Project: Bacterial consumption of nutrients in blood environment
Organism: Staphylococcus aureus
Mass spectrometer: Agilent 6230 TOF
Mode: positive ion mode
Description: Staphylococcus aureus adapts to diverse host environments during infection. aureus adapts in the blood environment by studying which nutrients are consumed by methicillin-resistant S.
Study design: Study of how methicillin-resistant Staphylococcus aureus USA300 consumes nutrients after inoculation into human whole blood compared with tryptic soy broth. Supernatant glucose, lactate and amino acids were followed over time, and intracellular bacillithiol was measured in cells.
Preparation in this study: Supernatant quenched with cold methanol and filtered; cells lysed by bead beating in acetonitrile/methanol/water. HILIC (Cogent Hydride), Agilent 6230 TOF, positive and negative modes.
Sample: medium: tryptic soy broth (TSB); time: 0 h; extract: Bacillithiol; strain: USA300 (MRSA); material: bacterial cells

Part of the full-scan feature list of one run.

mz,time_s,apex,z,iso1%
442.299,810,1.0e4,-,-
192.062,810,8.9e3,-,-
266.179,810,8.3e3,-,-
433.296,811,1.9e4,-,-
295.204,811,1.8e4,-,-
333.214,811,1.1e4,-,-
262.084,811,1.1e4,-,-
204.027,811,9.1e3,-,-
183.158,811,8.8e3,-,-
277.141,811,8.5e3,-,-
213.147,812,1.2e4,-,-
101.599,812,9.3e3,-,-
295.207,813,2.2e4,-,-
448.274,813,1.5e4,-,-
246.122,813,1.3e4,-,-
449.293,813,1.1e4,-,-
307.208,813,9.7e3,-,-
276.077,813,9.5e3,-,-
395.278,813,8.3e3,-,-
587.289,813,8.1e3,-,-
466.325,813,7.9e3,-,-
273.243,813,7.8e3,-,-
309.278,813,7.2e3,-,-
122.628,814,3.2e4,-,-
287.259,814,1.5e4,-,-
255.232,814,1.2e4,-,-
144.121,814,1.1e4,-,-
224.659,814,1.1e4,-,-
399.249,814,9.6e3,-,-
337.311,814,8.3e3,-,-
279.212,814,7.6e3,-,-
249.169,814,7.4e3,-,-
399.308,814,7.1e3,-,-
275.259,815,1.5e4,-,-
248.091,815,1.3e4,-,-
279.142,815,1.3e4,-,-
283.107,815,1.2e4,-,-
313.168,815,8.5e3,-,-
233.248,816,3.3e4,-,-
211.194,816,2.2e4,-,-
257.246,816,1.4e4,-,-
196.089,816,1.2e4,-,-
485.360,816,1.2e4,-,-
263.176,816,1.1e4,-,-
236.089,816,1.1e4,-,-
170.077,816,1.0e4,-,-
243.688,816,9.6e3,-,-
381.222,816,7.8e3,-,-
323.296,816,7.5e3,-,-
230.174,816,7.5e3,-,-
413.234,816,7.4e3,-,-
450.309,816,7.3e3,-,-
293.042,816,7.2e3,-,-
215.121,817,2.4e4,-,-
198.115,817,1.2e4,-,-
244.195,817,8.8e3,-,-
272.091,817,8.6e3,-,-
329.288,817,7.3e3,-,-
237.110,818,2.7e4,-,-
233.077,818,1.4e4,-,-
132.069,818,1.3e4,-,-
300.334,818,1.1e4,-,-
191.061,818,9.3e3,-,-
351.186,818,8.3e3,-,-
281.244,818,7.9e3,-,-
301.279,819,1.8e4,-,-
478.325,819,1.4e4,-,-
299.263,819,1.3e4,-,-
177.085,819,1.2e4,-,-
188.058,819,1.1e4,-,-
232.110,819,9.3e3,-,-
431.265,819,8.6e3,-,-
273.082,819,8.1e3,-,-
315.284,819,7.3e3,-,-
235.135,820,1.7e4,-,-
441.793,820,1.5e4,-,-
617.331,820,1.2e4,-,-
313.275,820,1.1e4,-,-
285.091,820,9.4e3,-,-
492.331,820,8.5e3,-,-
241.217,820,7.6e3,-,-
134.083,821,1.9e4,-,-
151.137,821,1.1e4,-,-
297.165,821,9.0e3,-,-
76.039,822,1.6e4,-,-
421.294,822,1.1e4,-,-
200.025,822,1.0e4,-,-
188.061,822,9.6e3,-,-
625.340,822,8.4e3,-,-
134.627,822,8.2e3,-,-
239.160,823,3.3e4,-,-
243.220,823,1.8e4,-,-
246.673,823,1.6e4,-,-
204.025,823,9.9e3,-,-
599.392,824,2.5e4,1,38
143.643,824,1.1e4,-,-
300.705,824,1.0e4,-,-
276.997,824,8.1e3,-,-
643.348,825,2.3e4,1,42
263.092,825,1.6e4,-,-
335.298,825,1.4e4,-,-
198.112,825,1.2e4,-,-
192.075,825,9.1e3,-,-
418.262,825,8.8e3,-,-
228.209,825,8.0e3,-,-
322.191,826,2.6e4,-,-
269.246,826,1.2e4,-,-
280.188,826,9.9e3,-,-
272.095,826,8.7e3,-,-
303.096,826,8.0e3,-,-
265.185,827,1.3e4,-,-
417.268,827,1.3e4,-,-
270.113,827,1.3e4,-,-
520.349,827,8.9e3,-,-
459.309,827,8.3e3,-,-
208.181,827,6.9e3,-,-
461.293,828,1.1e4,-,-
236.083,828,1.1e4,-,-
305.121,828,6.9e3,-,-
271.113,829,1.9e4,-,-
150.648,829,1.6e4,-,-
279.148,829,1.6e4,-,-
227.225,829,1.4e4,-,-
224.013,829,7.3e3,-,-
283.108,831,1.2e4,-,-
216.075,831,9.4e3,-,-
277.000,831,9.0e3,-,-
172.089,831,7.7e3,-,-
142.133,832,2.1e4,-,-
335.189,832,1.1e4,-,-
669.364,832,1.0e4,-,-
263.173,832,1.0e4,-,-
587.291,832,9.3e3,-,-
297.156,832,9.0e3,-,-
142.075,832,8.3e3,-,-
273.086,832,7.8e3,-,-
578.391,832,7.6e3,-,-
303.094,832,7.4e3,-,-
271.112,833,2.1e4,-,-
310.209,833,1.8e4,-,-
285.097,833,9.8e3,-,-
279.212,833,8.6e3,-,-
399.267,833,7.6e3,-,-
362.982,833,6.9e3,-,-
462.299,833,6.9e3,-,-
76.039,834,1.5e4,-,-
182.113,834,1.5e4,-,-
170.074,834,1.1e4,-,-
266.200,834,1.0e4,-,-
191.065,834,1.0e4,-,-
200.031,834,9.2e3,-,-
255.237,834,8.7e3,-,-
349.309,834,7.4e3,-,-
302.971,835,1.2e4,-,-
171.180,835,8.2e3,-,-
327.297,835,8.2e3,-,-
121.555,835,7.4e3,-,-
312.276,835,7.0e3,-,-
163.657,836,2.1e4,-,-
328.298,836,1.3e4,-,-
196.090,836,1.2e4,-,-
445.296,837,1.1e4,-,-
302.968,837,1.1e4,-,-
238.111,837,1.0e4,-,-
272.091,837,8.0e3,-,-
293.151,838,2.1e4,-,-
339.209,838,8.7e3,-,-
326.304,839,1.5e4,-,-
84.995,839,1.5e4,-,-
203.059,840,1.6e4,-,-
188.056,840,1.0e4,-,-
203.098,840,8.8e3,-,-
272.095,840,8.3e3,-,-
147.011,840,7.8e3,-,-
281.248,841,1.1e4,-,-
151.130,841,7.0e3,-,-
254.236,842,2.6e4,-,-
295.207,842,2.1e4,-,-
309.154,842,1.1e4,-,-
399.245,842,8.4e3,-,-
280.261,842,7.5e3,-,-
218.045,843,7.4e3,-,-
216.074,844,9.5e3,-,-
182.994,844,7.9e3,-,-
251.123,845,2.3e4,-,-
171.089,845,1.6e4,-,-
307.218,845,9.7e3,-,-
381.218,845,8.7e3,-,-
228.099,846,2.2e4,-,-
132.070,846,1.5e4,-,-
277.148,846,1.0e4,-,-
172.087,846,8.0e3,-,-
223.094,847,1.9e4,-,-
228.203,847,8.8e3,-,-
327.150,848,8.4e3,-,-
134.083,849,2.1e4,-,-
235.124,849,1.8e4,-,-
196.089,849,1.3e4,-,-
262.079,849,1.1e4,-,-
177.087,851,1.1e4,-,-
